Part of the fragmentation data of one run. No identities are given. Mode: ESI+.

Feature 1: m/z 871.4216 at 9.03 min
871.4185[100]  158.9641[50]  299.0615[35]  226.9442[34]  309.1024[27]  630.2413[27]  195.0184[25]  599.2880[25]  260.9482[24]  329.2790[24]  344.0091[24]  219.1612[24]  208.0361[23]  480.3112[23]  867.9272[23]  179.1192[22]  212.9884[22]  282.9604[22]

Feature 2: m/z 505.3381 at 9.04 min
505.3330[100]  467.3105[31]  467.3437[30]  503.4171[24]  326.7702[19]  171.1053[17]  123.1106[17]  503.3330[16]  150.0913[16]  265.1834[16]  129.9857[16]  222.8983[15]  374.9602[14]  463.2896[14]  184.8932[13]  275.2829[13]  294.1368[13]  375.2262[13]

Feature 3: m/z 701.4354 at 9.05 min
645.3700[100]  226.9545[52]  699.4574[51]  646.3667[42]  228.1483[28]  158.9682[26]  618.3766[22]  647.3663[20]  115.0755[19]  497.2669[19]  698.9553[17]  541.3257[16]  246.1657[15]  644.3702[15]  683.1359[15]  171.1054[15]  355.0941[15]  495.2520[15]

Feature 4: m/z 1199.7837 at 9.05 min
1199.7670[100]  537.3922[55]  1197.7578[21]  210.0044[10]  538.4186[10]  266.0075[10]  865.4202[10]  685.4272[9]  219.1761[9]  584.7272[9]  285.0805[9]  638.9204[9]  585.3531[9]  1189.1506[9]  610.4045[8]  717.4362[8]  379.9137[8]  301.1969[8]

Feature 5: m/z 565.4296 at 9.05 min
563.3782[100]  565.4315[89]  525.3970[31]  158.9640[25]  543.2770[23]  365.4028[19]  523.3923[19]  562.3669[19]  188.9464[19]  278.1732[19]  327.3536[18]  109.1022[17]  285.2586[17]  255.9475[17]  396.2427[17]  233.2253[17]  122.0948[16]  309.3096[16]

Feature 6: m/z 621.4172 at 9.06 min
621.4149[100]  411.1434[37]  242.9556[31]  240.9581[29]  313.1756[28]  619.4059[23]  314.1832[21]  619.0647[21]  619.5189[18]  409.1496[18]  579.3375[18]  618.4459[18]  421.3172[18]  580.3383[18]  138.8876[17]  584.3581[16]  593.7471[16]  433.7117[16]

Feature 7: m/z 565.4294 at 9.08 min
563.3808[100]  565.4259[38]  226.9505[27]  158.9620[20]  308.1344[16]  122.0949[16]  307.2651[15]  527.4263[15]  144.1556[15]  420.1581[15]  256.1388[15]  296.7543[14]  526.3915[14]  259.0520[13]  341.6769[13]  498.3043[13]  138.9088[13]  562.9445[13]

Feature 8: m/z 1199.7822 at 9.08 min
1199.7751[100]  537.3958[52]  1197.7538[30]  563.2265[27]  226.9520[23]  219.1724[23]  220.1776[20]  733.4054[19]  786.3656[19]  538.3960[18]  149.0595[15]  615.1641[15]  731.4039[15]  826.5110[14]  356.0664[14]  1195.7643[14]  537.2496[13]  369.2021[13]

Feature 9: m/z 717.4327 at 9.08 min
497.2764[100]  498.2842[55]  499.2882[15]  308.2567[12]  123.0997[11]  663.3708[11]  388.2296[11]  358.1914[10]  692.7833[10]  485.9596[10]  584.3715[10]  442.2422[9]  186.1174[9]  498.2288[9]  646.3281[9]  163.1021[9]  392.1058[9]  158.9652[9]

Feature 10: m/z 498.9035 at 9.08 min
497.3762[100]  158.9656[78]  444.2535[75]  226.9564[70]  251.1276[53]  440.3566[53]  496.4844[53]  120.0822[52]  248.1308[52]  277.1920[51]  269.1886[49]  300.1583[46]  399.3670[46]  314.2469[44]  401.7969[44]  479.2569[43]  134.0956[42]  496.2716[42]

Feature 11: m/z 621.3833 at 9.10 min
313.1792[100]  314.1862[91]  553.3859[68]  94.0676[55]  554.3992[55]  315.1733[49]  619.3849[49]  619.4374[39]  240.9552[34]  579.3161[34]  301.1591[33]  579.3417[33]  84.9255[32]  97.9956[28]  394.9209[28]  128.9126[28]  135.0098[28]  264.2124[27]

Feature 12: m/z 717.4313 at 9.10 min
497.2791[100]  226.9468[37]  498.2862[25]  193.1635[20]  499.2919[14]  717.4280[14]  699.1891[13]  179.1328[12]  241.8662[12]  398.3614[11]  713.4460[11]  237.0801[11]  436.2607[11]  445.2861[11]  453.2210[11]  194.1616[11]  226.8322[11]  227.2161[11]

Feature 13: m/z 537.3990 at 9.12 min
537.3939[100]  495.3542[27]  106.9971[20]  297.2094[14]  246.1848[12]  289.0735[12]  132.9687[12]  354.2850[12]  363.8034[12]  140.0725[11]  209.1403[11]  493.3562[11]  90.9760[11]  128.9543[11]  111.0842[10]  192.1803[10]  334.8796[10]  135.1140[10]

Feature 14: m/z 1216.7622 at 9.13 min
553.3928[100]  355.0653[55]  313.1827[54]  356.0667[43]  554.3864[41]  1213.7433[40]  170.1152[34]  224.0681[34]  281.0526[34]  553.4725[32]  569.3576[32]  804.8213[31]  226.9621[30]  346.8508[30]  284.9129[28]  371.0787[28]  135.0076[26]  508.9302[26]

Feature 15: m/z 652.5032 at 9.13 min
122.0978[100]  649.4280[40]  611.5020[36]  650.4648[35]  541.4330[30]  611.3629[30]  254.8823[29]  119.1050[28]  78.9896[27]  154.8023[27]  158.9688[26]  97.0247[25]  524.1373[24]  364.9051[23]  650.3770[23]  592.4973[22]  197.1033[21]  336.8164[21]

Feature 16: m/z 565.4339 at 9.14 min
563.3779[100]  565.4319[54]  364.1847[27]  90.9798[26]  232.2780[26]  314.1975[26]  90.9968[25]  563.4836[25]  108.0819[24]  112.0764[24]  264.1186[23]  367.1362[23]  233.1676[22]  392.2320[22]  122.0971[22]  147.1122[22]  434.2635[22]  96.0918[21]

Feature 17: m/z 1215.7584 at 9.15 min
1215.7667[100]  1215.7417[63]  226.9556[40]  1213.7493[29]  313.1841[29]  553.3821[29]  554.4025[24]  1213.7058[21]  158.9727[20]  1189.0416[19]  398.0199[19]  451.9211[18]  663.4249[17]  135.0005[17]  263.1911[16]  647.8411[15]  685.2864[15]  260.8908[15]

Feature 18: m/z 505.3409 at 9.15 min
505.3453[100]  503.3371[28]  54.0355[23]  177.1193[23]  276.1161[23]  236.1555[23]  174.1309[22]  235.1808[20]  503.3663[20]  465.3771[20]  173.1370[19]  233.1889[19]  316.2930[19]  271.2137[19]  303.8314[19]  332.7957[18]  447.2917[18]  179.1008[18]

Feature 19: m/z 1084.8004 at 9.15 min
553.3912[100]  313.1798[74]  531.1499[34]  555.3988[33]  173.0689[30]  459.3728[28]  404.9508[28]  433.8737[28]  226.9439[27]  314.1951[26]  451.1895[26]  556.4015[26]  633.5943[26]  162.9065[25]  263.2137[25]  489.8062[25]  80.9509[24]  997.7720[24]

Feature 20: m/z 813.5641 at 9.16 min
813.5603[100]  496.8126[36]  122.0961[36]  500.4703[34]  90.9816[34]  374.8875[34]  425.2689[32]  537.4111[31]  146.1241[31]  441.8656[31]  493.3982[31]  265.9622[29]  270.1461[29]  563.3466[29]  243.9413[28]  689.8737[28]  712.7743[28]  794.8409[28]

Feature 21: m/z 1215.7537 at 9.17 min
1215.7477[100]  1213.7284[71]  313.1805[43]  232.0961[35]  554.4192[34]  1213.8677[33]  685.4393[29]  462.8216[28]  748.6565[28]  1118.4716[28]  355.2556[26]  158.9629[24]  672.4572[24]  943.4964[24]  535.3920[23]  553.3760[23]  107.9660[22]  644.6384[22]

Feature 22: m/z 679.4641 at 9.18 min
495.2704[100]  496.2652[59]  439.1989[50]  551.3533[49]  677.4575[43]  354.7568[42]  373.2323[35]  291.2328[35]  625.3302[33]  282.8805[33]  283.2387[32]  440.2021[31]  331.1855[30]  393.3680[30]  213.1194[29]  514.0431[29]  251.0487[28]  607.3793[28]

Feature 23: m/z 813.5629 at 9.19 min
813.5627[100]  538.3990[37]  122.0971[35]  473.3844[33]  158.9710[31]  448.2899[31]  136.1129[29]  285.1110[29]  399.9401[28]  321.9033[27]  550.3422[27]  390.7868[26]  182.8815[25]  480.8094[25]  624.2310[25]  227.9457[25]  413.2596[25]  472.7784[25]

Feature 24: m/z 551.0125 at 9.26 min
115.9646[100]  385.4696[33]  512.4016[30]  117.9581[30]  263.2039[29]  184.8911[28]  261.8720[28]  123.9491[26]  209.9467[26]  359.0920[26]  379.0180[26]  166.9418[25]  118.0623[25]  115.0157[24]  313.1821[23]  179.0447[23]  431.4970[22]  454.3824[22]

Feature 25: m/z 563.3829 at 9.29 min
563.3793[100]  459.8546[38]  240.1388[36]  561.3960[33]  243.1523[32]  107.9618[30]  329.7815[30]  409.4284[30]  327.8290[28]  240.0217[27]  136.0709[25]  306.9963[25]  504.8071[24]  436.0151[23]  446.2270[23]  469.7794[23]  198.9993[22]  436.3185[22]

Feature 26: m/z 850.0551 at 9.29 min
808.0056[100]  709.0856[25]  675.9937[24]  718.8762[24]  259.1671[24]  677.0217[23]  544.9482[22]  279.9189[21]  629.1330[21]  573.9583[20]  537.3829[20]  809.0079[20]  220.9446[19]  702.1072[19]  431.9436[19]  475.6991[18]  758.1285[18]  236.9114[18]

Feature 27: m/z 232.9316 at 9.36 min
140.9177[100]  158.9242[77]  95.0663[49]  212.9133[49]  198.9319[47]  146.0927[46]  162.0058[43]  202.8586[43]  166.9293[40]  134.9565[39]  230.8876[39]  137.9603[36]  226.9309[36]  116.9318[35]  132.9593[34]  164.9832[32]  167.9414[32]  200.8735[32]

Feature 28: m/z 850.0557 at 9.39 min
808.0191[100]  808.9940[63]  807.9773[50]  834.6724[39]  683.0108[31]  176.1325[30]  806.8594[27]  760.4592[26]  130.9133[26]  238.8852[24]  848.5411[24]  129.9813[23]  173.9942[23]  204.0452[23]  299.1382[23]  176.9364[22]  689.9985[22]  829.1386[22]

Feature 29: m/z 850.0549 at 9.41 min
807.9976[100]  657.9657[37]  809.0356[35]  649.3966[31]  526.6866[27]  540.2287[26]  614.6848[25]  214.9040[23]  324.0203[23]  290.8727[22]  192.0145[22]  581.8286[22]  676.6591[21]  693.9807[20]  586.9623[19]  176.9867[19]  362.8809[19]  523.9405[18]

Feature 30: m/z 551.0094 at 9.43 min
115.9601[100]  396.3181[53]  202.1902[47]  452.8480[46]  331.2180[42]  481.9706[41]  201.9667[40]  319.9456[39]  95.0061[38]  166.9422[38]  254.8974[38]  392.3776[38]  229.9252[38]  367.2160[38]  115.9802[37]  117.9590[37]  289.9604[37]  328.9616[37]

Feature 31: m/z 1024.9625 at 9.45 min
1001.9402[100]  983.9398[62]  989.7534[59]  184.9733[54]  498.8730[50]  100.1090[38]  667.6914[38]  821.0896[38]  1024.9738[38]  759.8890[37]  943.9984[36]  568.9106[35]  897.4990[35]  994.7563[35]  1003.9876[35]  377.9031[34]  889.9157[34]  424.4524[33]

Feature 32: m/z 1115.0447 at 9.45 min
194.0354[100]  196.0353[50]  176.0296[30]  195.0408[25]  937.1124[25]  105.0943[24]  865.9006[24]  809.5363[22]  980.4333[22]  160.9739[21]  943.3861[21]  132.9640[21]  113.8681[20]  164.9756[20]  192.0174[20]  162.0084[19]  176.8518[18]  204.0795[18]

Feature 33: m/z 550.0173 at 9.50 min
115.9595[100]  113.9642[77]  133.9642[38]  386.2399[37]  545.9618[35]  498.3086[35]  363.3628[34]  166.0254[33]  204.9590[32]  235.1807[32]  237.9388[32]  158.0856[32]  175.9845[32]  92.0135[31]  331.9646[31]  424.5098[31]  204.9960[30]  215.1405[30]

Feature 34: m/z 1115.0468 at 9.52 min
194.0346[100]  196.0328[54]  204.0283[22]  628.0204[16]  158.0005[14]  923.1576[14]  195.0863[12]  202.0205[12]  358.2704[12]  769.0181[11]  816.5278[11]  933.0772[11]  875.0139[10]  178.0236[10]  901.9943[10]  146.9987[10]  197.1137[9]  764.0918[9]

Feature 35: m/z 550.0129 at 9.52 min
115.9608[100]  133.9655[20]  453.9611[20]  481.7654[20]  498.5174[18]  465.0635[17]  175.9874[15]  483.9608[15]  155.9831[14]  454.9893[13]  98.9831[13]  418.4584[13]  95.0197[13]  299.9341[13]  319.9243[12]  384.4661[12]  113.9673[12]  288.7518[12]

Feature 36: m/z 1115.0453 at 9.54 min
194.0349[100]  196.0334[54]  195.0392[26]  201.9979[14]  778.5517[13]  197.0864[11]  176.0254[11]  766.5806[11]  192.0064[10]  825.0924[10]  178.0183[10]  206.0260[9]  217.0129[9]  193.8835[9]  784.2097[9]  149.0103[8]  291.1445[8]  97.9699[8]

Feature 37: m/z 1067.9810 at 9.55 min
176.9742[100]  164.9829[76]  1067.9697[55]  686.7041[41]  909.5778[41]  174.9764[40]  1004.0180[38]  530.3336[37]  146.9722[36]  620.4622[36]  1001.9516[35]  109.1480[34]  124.9616[34]  872.2139[34]  839.9426[32]  894.8596[32]  150.9950[31]  723.5373[31]

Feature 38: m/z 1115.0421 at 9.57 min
194.0334[100]  196.0329[36]  179.2152[14]  851.2972[13]  105.9488[11]  226.9519[11]  959.6176[11]  150.9778[10]  102.0660[10]  70.9061[10]  654.9061[10]  122.9893[10]  197.0394[9]  204.0111[9]  888.9330[9]  174.0047[9]  104.0501[9]  195.0363[9]

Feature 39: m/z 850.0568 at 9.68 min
807.9977[100]  808.9918[41]  543.9449[23]  696.8116[21]  807.8660[21]  139.1527[20]  808.2280[20]  83.9634[19]  505.2050[18]  626.2706[18]  462.9881[18]  245.9408[17]  531.8467[17]  796.2547[17]  233.8943[17]  352.8360[17]  114.0933[16]  675.9731[16]

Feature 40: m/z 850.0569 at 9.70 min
808.0045[100]  809.0095[35]  543.9777[28]  317.9550[23]  360.9386[21]  688.7185[21]  689.7269[21]  503.6674[20]  563.9463[19]  635.9657[19]  158.9726[18]  535.8246[18]  724.9992[16]  439.9846[16]  569.2618[16]  665.6613[16]  765.3189[16]  790.0109[16]

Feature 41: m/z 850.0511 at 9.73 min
808.0095[100]  632.8881[28]  812.7562[23]  808.9913[22]  600.8734[16]  713.7470[16]  441.8781[15]  236.9636[15]  126.0296[14]  563.9664[14]  675.9419[14]  469.0121[13]  471.9520[12]  543.9919[12]  675.9920[12]  757.4278[12]  596.7142[11]  807.8611[11]

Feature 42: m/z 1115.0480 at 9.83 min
194.0346[100]  196.0326[35]  703.5693[18]  934.7260[17]  197.0317[15]  121.9805[15]  193.9889[14]  605.0129[14]  192.0230[13]  195.0993[13]  348.8625[13]  771.8138[13]  893.1337[13]  590.6962[12]  960.0380[12]  922.0095[10]  206.0204[10]  769.3166[10]

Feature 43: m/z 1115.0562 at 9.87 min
194.0346[100]  196.0338[84]  192.0241[30]  921.9855[30]  193.9945[29]  177.0028[27]  195.1021[27]  963.5070[23]  1003.1863[21]  454.3489[21]  822.8362[20]  854.0124[19]  922.0251[18]  746.1974[18]  904.0944[17]  885.9637[16]  573.6824[14]  630.2724[14]

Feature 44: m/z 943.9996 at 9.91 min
944.0104[100]  450.4073[53]  640.6973[51]  647.6631[48]  940.7282[47]  498.4771[46]  442.4886[45]  939.7396[45]  600.0291[42]  942.3954[42]  739.1508[41]  930.9014[41]  673.9386[39]  658.5069[38]  715.9067[36]  526.7596[34]  582.8372[34]  579.7181[31]

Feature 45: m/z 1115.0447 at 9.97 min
194.0324[100]  192.0146[38]  837.9939[35]  196.0368[31]  185.1871[30]  204.0112[27]  506.5124[27]  937.8192[25]  200.0029[22]  1011.9669[22]  411.0652[20]  904.3090[20]  642.9767[19]  780.5966[18]  1078.1193[18]  816.5959[17]  921.9787[17]  938.3251[15]

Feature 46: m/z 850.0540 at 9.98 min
808.0008[100]  563.9496[31]  467.2075[25]  628.2497[23]  552.0331[22]  808.0776[22]  391.9321[21]  96.0137[19]  332.9770[19]  523.9542[18]  589.7043[17]  650.3049[17]  561.9771[17]  327.6561[16]  675.9728[16]  769.5809[16]  155.9780[15]  462.0209[15]

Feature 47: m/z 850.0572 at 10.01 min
807.9961[100]  227.9575[22]  809.0099[21]  675.9779[17]  706.1630[16]  808.0740[15]  451.9292[15]  810.0117[15]  236.9695[14]  221.9901[14]  228.9291[13]  319.9154[13]  583.9525[13]  676.9854[13]  451.9588[13]  339.9277[12]  517.3782[12]  808.1151[12]

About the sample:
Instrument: maXis
Run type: standard
Dose: 10 µM
Extract: methanol
Dataset: NIH Pharmacologically Active Library
